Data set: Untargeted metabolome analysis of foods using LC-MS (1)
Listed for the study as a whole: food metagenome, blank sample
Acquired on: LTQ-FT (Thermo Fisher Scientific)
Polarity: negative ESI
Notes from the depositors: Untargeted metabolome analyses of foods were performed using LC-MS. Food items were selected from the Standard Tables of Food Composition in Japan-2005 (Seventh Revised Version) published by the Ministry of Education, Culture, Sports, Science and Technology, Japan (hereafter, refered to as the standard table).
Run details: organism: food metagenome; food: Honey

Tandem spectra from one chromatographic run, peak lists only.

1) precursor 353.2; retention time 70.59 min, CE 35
{309.3, 100}|{335.4, 19}|{337.4, 2}

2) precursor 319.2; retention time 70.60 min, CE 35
{137.1, 56}|{155.1, 100}|{181.1, 7}|{199.1, 47}|{217.1, 3}|{272.9, 3}|{275.1, 11}|{301.1, 30}

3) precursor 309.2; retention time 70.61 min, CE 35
{111.0, 5}|{139.5, 4}|{165.3, 2}|{183.2, 2}|{195.1, 2}|{197.4, 4}|{237.4, 10}|{247.3, 7}|{251.3, 37}|{263.2, 26}|{265.3, 31}|{267.1, 7}|{273.2, 2}|{277.0, 2}|{279.2, 2}|{281.2, 4}|{291.3, 100}|{293.2, 3}|{294.2, 3}

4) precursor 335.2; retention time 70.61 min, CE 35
{137.0, 9}|{139.0, 6}|{151.9, 87}|{206.4, 2}|{289.1, 6}|{291.3, 100}|{307.2, 5}|{317.3, 25}|{321.2, 4}

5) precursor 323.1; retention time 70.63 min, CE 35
{100.9, 24}|{113.0, 32}|{118.9, 7}|{124.9, 8}|{131.0, 5}|{143.0, 27}|{149.0, 3}|{155.1, 7}|{158.9, 2}|{161.0, 100}|{167.2, 4}|{179.0, 23}|{203.1, 19}|{214.9, 3}|{221.1, 11}|{233.0, 81}|{235.1, 8}|{239.2, 2}|{250.9, 3}|{261.2, 3}|{263.1, 5}|{275.2, 8}|{277.1, 5}|{279.2, 7}|{287.1, 3}|{292.7, 2}|{293.3, 3}|{305.2, 41}

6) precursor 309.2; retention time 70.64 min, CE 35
{97.0, 2}|{128.0, 2}|{166.9, 3}|{169.1, 4}|{180.0, 4}|{183.2, 2}|{184.0, 2}|{189.1, 2}|{197.2, 4}|{199.1, 3}|{207.1, 4}|{209.2, 4}|{221.1, 3}|{235.0, 6}|{237.1, 4}|{249.3, 4}|{251.3, 40}|{261.0, 3}|{263.3, 32}|{265.3, 32}|{266.1, 2}|{281.2, 2}|{282.6, 2}|{289.5, 3}|{291.2, 100}|{293.9, 10}

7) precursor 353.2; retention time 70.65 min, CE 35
{307.2, 3}|{309.3, 100}|{335.3, 14}|{337.2, 2}

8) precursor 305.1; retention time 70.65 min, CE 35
{97.0, 7}|{99.2, 6}|{100.9, 11}|{112.9, 7}|{124.9, 8}|{127.1, 5}|{131.0, 3}|{143.0, 31}|{161.1, 7}|{167.0, 4}|{175.1, 13}|{179.1, 4}|{197.2, 5}|{213.0, 4}|{215.0, 12}|{227.1, 6}|{231.1, 4}|{233.1, 6}|{241.4, 4}|{243.4, 3}|{245.1, 15}|{258.9, 4}|{261.0, 6}|{269.1, 3}|{275.2, 7}|{277.1, 5}|{286.2, 100}|{287.2, 64}

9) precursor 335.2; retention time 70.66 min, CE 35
{136.9, 5}|{152.0, 77}|{237.3, 2}|{241.2, 2}|{273.1, 3}|{289.1, 5}|{291.3, 100}|{293.2, 6}|{294.2, 3}|{306.9, 3}|{317.2, 26}|{317.8, 4}|{319.3, 3}

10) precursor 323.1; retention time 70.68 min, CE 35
{101.0, 19}|{111.0, 3}|{113.0, 25}|{118.9, 7}|{125.1, 10}|{130.9, 5}|{137.0, 3}|{141.0, 3}|{143.0, 21}|{155.1, 5}|{159.1, 3}|{161.0, 100}|{167.0, 6}|{179.0, 20}|{185.1, 3}|{203.1, 18}|{215.0, 4}|{221.1, 22}|{233.1, 86}|{235.1, 14}|{245.0, 3}|{251.1, 4}|{263.0, 5}|{275.2, 9}|{277.1, 6}|{279.3, 9}|{293.2, 4}|{305.1, 56}

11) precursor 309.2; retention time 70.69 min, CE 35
{128.9, 3}|{207.3, 3}|{221.3, 3}|{235.3, 2}|{237.3, 5}|{238.9, 4}|{247.5, 7}|{249.2, 10}|{251.3, 41}|{263.3, 35}|{265.3, 26}|{273.2, 6}|{281.1, 7}|{282.3, 5}|{291.3, 100}|{294.1, 4}

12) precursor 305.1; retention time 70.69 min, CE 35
{96.9, 5}|{112.9, 8}|{124.9, 11}|{126.9, 3}|{131.0, 5}|{141.0, 6}|{143.0, 33}|{153.1, 5}|{159.1, 9}|{161.1, 12}|{165.1, 3}|{166.9, 5}|{175.0, 3}|{187.1, 3}|{197.0, 5}|{207.2, 2}|{215.1, 6}|{227.1, 2}|{233.1, 4}|{244.9, 3}|{259.0, 3}|{261.1, 5}|{269.1, 10}|{275.1, 6}|{277.1, 6}|{285.2, 3}|{286.3, 100}|{287.3, 46}

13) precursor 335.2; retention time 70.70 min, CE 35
{137.0, 5}|{152.0, 70}|{173.2, 3}|{249.0, 2}|{273.2, 3}|{275.0, 3}|{289.1, 8}|{291.3, 100}|{293.2, 3}|{300.6, 2}|{307.2, 2}|{317.3, 22}|{320.9, 2}

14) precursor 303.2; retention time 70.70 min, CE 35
{285.2, 100}

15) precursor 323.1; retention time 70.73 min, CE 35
{97.0, 2}|{101.0, 23}|{113.0, 26}|{119.0, 4}|{125.0, 6}|{131.1, 5}|{143.0, 20}|{155.1, 4}|{161.0, 100}|{167.0, 5}|{173.1, 4}|{179.0, 12}|{185.0, 2}|{203.0, 12}|{209.1, 2}|{210.0, 2}|{215.0, 5}|{221.0, 15}|{233.0, 91}|{235.1, 9}|{250.9, 3}|{263.0, 5}|{275.1, 4}|{277.1, 4}|{279.3, 5}|{281.4, 2}|{293.0, 3}|{305.1, 51}

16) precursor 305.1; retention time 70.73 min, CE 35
{88.9, 4}|{97.0, 7}|{101.0, 9}|{113.1, 10}|{115.0, 3}|{119.0, 3}|{125.1, 15}|{127.1, 13}|{137.1, 3}|{142.9, 29}|{154.9, 4}|{159.1, 5}|{161.0, 22}|{165.1, 3}|{167.1, 3}|{169.1, 5}|{175.1, 5}|{179.0, 10}|{197.1, 7}|{203.1, 5}|{215.0, 16}|{231.0, 5}|{245.3, 4}|{257.1, 4}|{275.1, 11}|{277.1, 7}|{286.2, 100}|{287.2, 57}

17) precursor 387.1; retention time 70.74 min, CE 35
{179.0, 8}|{257.2, 2}|{271.3, 5}|{275.1, 2}|{283.3, 3}|{309.2, 2}|{315.2, 6}|{323.0, 5}|{324.5, 5}|{325.4, 4}|{327.3, 6}|{339.6, 2}|{341.2, 100}|{342.5, 4}|{343.3, 9}|{345.1, 4}|{350.9, 7}|{351.6, 2}|{359.1, 7}|{368.5, 10}|{369.3, 24}|{370.1, 3}|{371.2, 2}

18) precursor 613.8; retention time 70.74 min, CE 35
{281.5, 20}|{305.1, 20}|{314.1, 66}|{319.2, 23}|{322.1, 36}|{329.3, 21}|{341.3, 39}|{353.5, 49}|{416.1, 19}|{423.4, 34}|{429.1, 41}|{467.0, 29}|{497.3, 18}|{507.0, 27}|{513.5, 23}|{519.5, 17}|{533.9, 37}|{539.0, 17}|{546.0, 100}|{559.6, 78}|{568.0, 42}|{569.0, 40}|{570.0, 71}|{578.2, 48}|{586.5, 17}|{591.3, 43}|{594.6, 59}|{595.3, 38}

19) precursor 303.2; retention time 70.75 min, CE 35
{223.2, 2}|{275.1, 2}|{285.2, 100}|{287.3, 2}

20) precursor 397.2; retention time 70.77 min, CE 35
{291.4, 4}|{309.4, 12}|{323.2, 2}|{325.4, 6}|{335.3, 100}|{351.0, 3}|{353.2, 47}

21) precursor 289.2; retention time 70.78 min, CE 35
{271.2, 100}|{273.2, 3}

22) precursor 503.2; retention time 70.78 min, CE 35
{179.0, 13}|{182.9, 6}|{221.0, 18}|{280.7, 5}|{296.3, 4}|{323.1, 57}|{325.3, 6}|{341.2, 13}|{372.0, 4}|{383.4, 3}|{409.4, 7}|{410.5, 6}|{412.6, 7}|{413.3, 9}|{415.3, 12}|{425.9, 4}|{431.2, 5}|{441.4, 100}|{443.1, 10}|{454.5, 9}|{457.4, 25}|{459.3, 30}|{470.1, 5}|{472.5, 22}|{474.6, 5}|{484.6, 11}|{485.5, 39}|{494.7, 6}

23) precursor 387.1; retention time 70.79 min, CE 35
{179.1, 3}|{195.1, 2}|{201.1, 2}|{211.1, 3}|{262.9, 4}|{271.4, 7}|{285.4, 3}|{287.2, 3}|{297.1, 3}|{313.6, 3}|{315.2, 4}|{322.6, 4}|{324.3, 4}|{325.3, 5}|{327.2, 5}|{341.2, 100}|{342.3, 11}|{343.2, 7}|{351.2, 4}|{368.9, 15}|{369.5, 21}|{371.4, 6}

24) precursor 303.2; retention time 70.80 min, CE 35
{285.2, 100}|{287.2, 3}

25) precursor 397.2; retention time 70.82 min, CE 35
{291.3, 3}|{309.4, 17}|{323.2, 3}|{325.4, 6}|{335.3, 100}|{351.1, 4}|{353.2, 42}

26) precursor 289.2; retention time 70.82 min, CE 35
{271.2, 100}|{273.2, 3}

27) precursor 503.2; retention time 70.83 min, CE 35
{161.0, 40}|{179.0, 35}|{221.1, 43}|{226.8, 8}|{262.9, 18}|{281.1, 8}|{323.1, 95}|{341.2, 19}|{372.4, 10}|{374.8, 11}|{382.9, 9}|{395.5, 10}|{396.9, 13}|{403.5, 9}|{409.5, 19}|{428.4, 14}|{440.3, 34}|{441.5, 100}|{442.6, 32}|{454.6, 17}|{457.1, 67}|{458.8, 14}|{459.8, 9}|{465.3, 8}|{467.4, 10}|{472.4, 23}|{483.2, 7}|{485.3, 73}

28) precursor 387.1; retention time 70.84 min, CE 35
{160.9, 10}|{206.1, 3}|{222.2, 3}|{239.2, 2}|{263.3, 3}|{269.4, 4}|{275.5, 3}|{287.3, 4}|{308.1, 3}|{315.2, 2}|{316.4, 2}|{322.7, 3}|{323.4, 3}|{324.6, 3}|{325.4, 5}|{326.3, 2}|{327.4, 5}|{329.4, 3}|{341.1, 100}|{342.4, 14}|{343.2, 21}|{351.3, 11}|{357.1, 3}|{360.3, 4}|{368.2, 6}|{369.2, 35}|{369.9, 4}|{371.3, 11}

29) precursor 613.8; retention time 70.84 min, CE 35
{179.2, 17}|{294.2, 16}|{345.1, 19}|{371.1, 19}|{383.8, 29}|{392.4, 16}|{396.5, 20}|{413.7, 43}|{432.1, 18}|{435.4, 37}|{452.2, 42}|{462.4, 21}|{469.2, 46}|{477.7, 41}|{486.1, 41}|{494.3, 30}|{523.8, 36}|{524.4, 59}|{551.1, 48}|{559.7, 27}|{567.1, 34}|{568.5, 20}|{570.4, 100}|{577.4, 24}|{583.2, 16}|{589.8, 35}|{591.6, 21}|{595.8, 69}

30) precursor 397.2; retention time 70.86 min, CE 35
{291.4, 3}|{309.4, 22}|{323.2, 5}|{325.4, 9}|{335.3, 100}|{351.0, 4}|{353.3, 45}

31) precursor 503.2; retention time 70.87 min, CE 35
{161.2, 27}|{179.1, 24}|{221.0, 27}|{263.0, 12}|{279.3, 21}|{280.8, 11}|{319.0, 15}|{323.2, 100}|{325.1, 8}|{340.6, 26}|{341.2, 16}|{383.4, 8}|{386.0, 7}|{410.4, 9}|{413.0, 14}|{417.6, 13}|{421.5, 11}|{427.2, 9}|{430.5, 35}|{437.4, 7}|{441.4, 49}|{443.7, 12}|{456.7, 11}|{457.4, 11}|{458.7, 16}|{459.4, 22}|{467.5, 11}|{485.4, 33}

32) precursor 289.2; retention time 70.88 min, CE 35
{271.2, 100}|{273.3, 2}

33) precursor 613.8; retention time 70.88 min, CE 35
{179.3, 30}|{201.1, 27}|{281.0, 81}|{283.3, 36}|{301.2, 63}|{332.2, 56}|{340.9, 31}|{358.3, 54}|{426.1, 55}|{432.5, 27}|{436.9, 84}|{463.2, 27}|{469.4, 90}|{478.7, 54}|{517.6, 31}|{524.2, 75}|{525.7, 22}|{528.8, 28}|{552.5, 53}|{567.1, 25}|{568.3, 100}|{569.3, 90}|{570.1, 66}|{575.7, 35}|{577.1, 25}|{579.7, 66}|{581.1, 34}|{595.6, 59}

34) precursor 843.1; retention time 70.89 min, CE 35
{482.2, 53}|{562.1, 17}|{576.3, 41}|{647.4, 22}|{706.5, 8}|{712.5, 32}|{796.8, 31}|{798.0, 74}|{799.8, 16}|{807.8, 15}|{809.2, 100}|{816.2, 19}|{817.9, 18}

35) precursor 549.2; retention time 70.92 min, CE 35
{351.7, 3}|{367.3, 2}|{368.3, 8}|{368.9, 3}|{413.2, 3}|{432.6, 2}|{434.5, 5}|{475.2, 5}|{481.1, 4}|{481.9, 3}|{487.4, 2}|{500.8, 5}|{502.2, 2}|{503.3, 100}|{505.3, 3}|{530.2, 3}|{531.2, 3}|{540.5, 3}

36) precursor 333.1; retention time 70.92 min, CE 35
{137.2, 4}|{165.2, 5}|{169.3, 4}|{175.1, 2}|{177.0, 2}|{201.2, 3}|{223.0, 2}|{246.3, 8}|{249.2, 4}|{260.7, 2}|{262.3, 4}|{271.3, 10}|{273.1, 4}|{285.5, 3}|{287.1, 100}|{289.3, 26}|{305.0, 11}|{313.4, 7}|{314.3, 26}|{315.3, 55}|{318.2, 4}

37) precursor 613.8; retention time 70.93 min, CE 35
{178.9, 36}|{185.2, 22}|{281.2, 64}|{332.2, 49}|{354.1, 37}|{355.4, 99}|{379.5, 14}|{392.5, 39}|{410.7, 22}|{421.4, 57}|{424.9, 40}|{438.2, 22}|{447.4, 30}|{476.3, 51}|{478.5, 49}|{487.1, 52}|{497.0, 58}|{517.4, 34}|{522.2, 55}|{524.7, 33}|{533.5, 21}|{546.2, 14}|{556.8, 82}|{567.5, 100}|{568.5, 38}|{570.1, 79}|{594.8, 33}|{596.0, 41}

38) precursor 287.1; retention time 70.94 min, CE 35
{125.0, 10}|{143.0, 4}|{160.7, 2}|{179.0, 6}|{197.2, 4}|{213.1, 3}|{223.3, 4}|{225.1, 10}|{241.2, 8}|{242.3, 4}|{243.1, 4}|{245.1, 2}|{251.2, 10}|{253.2, 4}|{259.2, 2}|{265.3, 3}|{267.3, 9}|{268.3, 3}|{269.2, 100}|{269.9, 3}|{271.3, 3}

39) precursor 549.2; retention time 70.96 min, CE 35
{299.2, 3}|{367.4, 4}|{440.7, 4}|{484.5, 2}|{503.2, 100}|{505.3, 5}|{513.1, 9}|{525.5, 3}|{530.0, 3}|{530.8, 2}|{531.5, 3}|{543.8, 2}

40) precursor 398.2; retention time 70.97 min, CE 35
{309.2, 5}|{310.4, 37}|{324.0, 4}|{326.3, 7}|{335.5, 26}|{336.4, 100}|{351.1, 2}|{352.1, 5}|{353.4, 5}|{354.3, 59}|{363.3, 2}|{379.6, 2}|{380.3, 4}

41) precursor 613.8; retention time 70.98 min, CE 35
{260.2, 9}|{272.1, 50}|{280.3, 15}|{305.1, 11}|{353.1, 20}|{355.0, 8}|{401.1, 19}|{414.2, 26}|{431.0, 11}|{433.4, 32}|{451.4, 10}|{466.1, 19}|{499.6, 11}|{510.3, 19}|{515.1, 28}|{517.6, 23}|{523.2, 11}|{524.3, 13}|{527.1, 18}|{541.4, 7}|{550.5, 10}|{555.5, 19}|{565.4, 16}|{569.8, 7}|{576.4, 27}|{595.3, 100}|{596.1, 54}|{597.9, 12}

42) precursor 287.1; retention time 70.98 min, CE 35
{125.0, 6}|{143.0, 6}|{179.0, 5}|{191.1, 2}|{197.2, 3}|{223.3, 3}|{225.3, 7}|{226.9, 3}|{239.2, 2}|{241.1, 6}|{242.1, 2}|{243.1, 2}|{249.2, 2}|{251.3, 8}|{259.2, 2}|{265.3, 8}|{267.1, 13}|{269.2, 100}|{271.3, 5}

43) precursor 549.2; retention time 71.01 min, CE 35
{211.2, 4}|{237.0, 3}|{278.9, 5}|{327.3, 3}|{367.1, 2}|{387.5, 3}|{412.9, 3}|{429.3, 3}|{458.3, 4}|{459.6, 4}|{491.1, 3}|{503.2, 100}|{505.4, 17}|{520.9, 5}|{531.2, 13}|{549.0, 2}

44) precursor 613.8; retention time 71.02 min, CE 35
{307.1, 12}|{358.3, 11}|{359.2, 19}|{383.3, 30}|{385.3, 20}|{411.3, 10}|{452.3, 9}|{478.5, 9}|{487.5, 16}|{493.4, 15}|{516.1, 25}|{517.5, 21}|{539.5, 10}|{545.1, 12}|{546.1, 15}|{558.9, 11}|{565.5, 14}|{567.2, 12}|{569.1, 100}|{570.3, 15}|{571.2, 9}|{577.2, 15}|{579.5, 13}|{581.0, 10}|{595.3, 22}|{596.2, 99}|{597.0, 16}|{604.1, 28}

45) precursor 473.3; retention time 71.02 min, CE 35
{293.3, 3}|{311.4, 100}|{353.3, 4}|{382.8, 3}|{383.5, 3}|{385.2, 2}|{399.2, 2}|{413.1, 8}|{425.1, 2}|{427.3, 3}|{428.3, 2}|{429.4, 8}|{455.2, 9}|{463.5, 7}|{466.7, 2}

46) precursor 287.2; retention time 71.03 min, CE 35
{125.1, 14}|{143.1, 2}|{161.0, 3}|{179.0, 8}|{197.2, 7}|{211.3, 3}|{223.3, 3}|{225.3, 9}|{241.2, 11}|{243.1, 7}|{249.1, 2}|{251.2, 5}|{257.1, 2}|{265.2, 11}|{267.2, 18}|{269.2, 100}|{271.2, 5}

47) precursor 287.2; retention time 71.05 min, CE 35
{125.0, 5}|{143.0, 4}|{161.0, 3}|{179.0, 3}|{197.1, 5}|{223.3, 4}|{225.3, 8}|{227.2, 3}|{241.2, 8}|{243.1, 5}|{249.3, 3}|{251.3, 5}|{265.2, 5}|{267.2, 15}|{269.3, 100}|{270.4, 3}

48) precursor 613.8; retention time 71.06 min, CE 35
{255.3, 10}|{271.0, 17}|{311.3, 9}|{325.4, 16}|{343.4, 16}|{353.5, 8}|{359.3, 25}|{393.0, 15}|{433.3, 7}|{455.7, 8}|{463.1, 13}|{464.3, 41}|{469.1, 10}|{472.6, 21}|{477.4, 36}|{482.2, 19}|{509.3, 57}|{515.5, 40}|{518.3, 31}|{567.2, 100}|{568.4, 27}|{569.2, 49}|{570.3, 23}|{571.5, 15}|{586.3, 12}|{593.5, 28}|{595.7, 10}|{596.4, 19}

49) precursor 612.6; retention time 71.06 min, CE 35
{241.8, 14}|{325.2, 44}|{328.0, 25}|{385.9, 46}|{387.3, 37}|{425.3, 59}|{435.2, 28}|{462.5, 52}|{471.0, 77}|{472.1, 24}|{506.6, 59}|{518.3, 14}|{521.9, 60}|{524.4, 51}|{538.6, 13}|{540.1, 36}|{549.1, 12}|{566.5, 23}|{568.2, 21}|{568.8, 29}|{569.6, 37}|{575.6, 46}|{576.5, 37}|{583.7, 49}|{594.6, 100}|{595.5, 41}|{597.1, 25}|{609.9, 39}

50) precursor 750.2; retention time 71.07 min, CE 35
{283.5, 16}|{287.4, 22}|{324.2, 13}|{466.9, 11}|{504.2, 11}|{588.4, 39}|{624.1, 15}|{631.3, 30}|{638.1, 16}|{677.8, 38}|{688.5, 50}|{690.0, 18}|{691.6, 24}|{703.8, 11}|{704.7, 39}|{706.5, 41}|{707.9, 56}|{714.2, 100}|{729.9, 10}|{731.7, 12}|{742.5, 12}

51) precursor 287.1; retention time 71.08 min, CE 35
{125.0, 4}|{143.1, 4}|{160.8, 2}|{197.2, 6}|{223.3, 2}|{225.2, 10}|{227.2, 2}|{239.2, 3}|{241.1, 5}|{249.3, 3}|{251.4, 5}|{265.2, 8}|{267.3, 14}|{269.3, 100}|{271.2, 5}
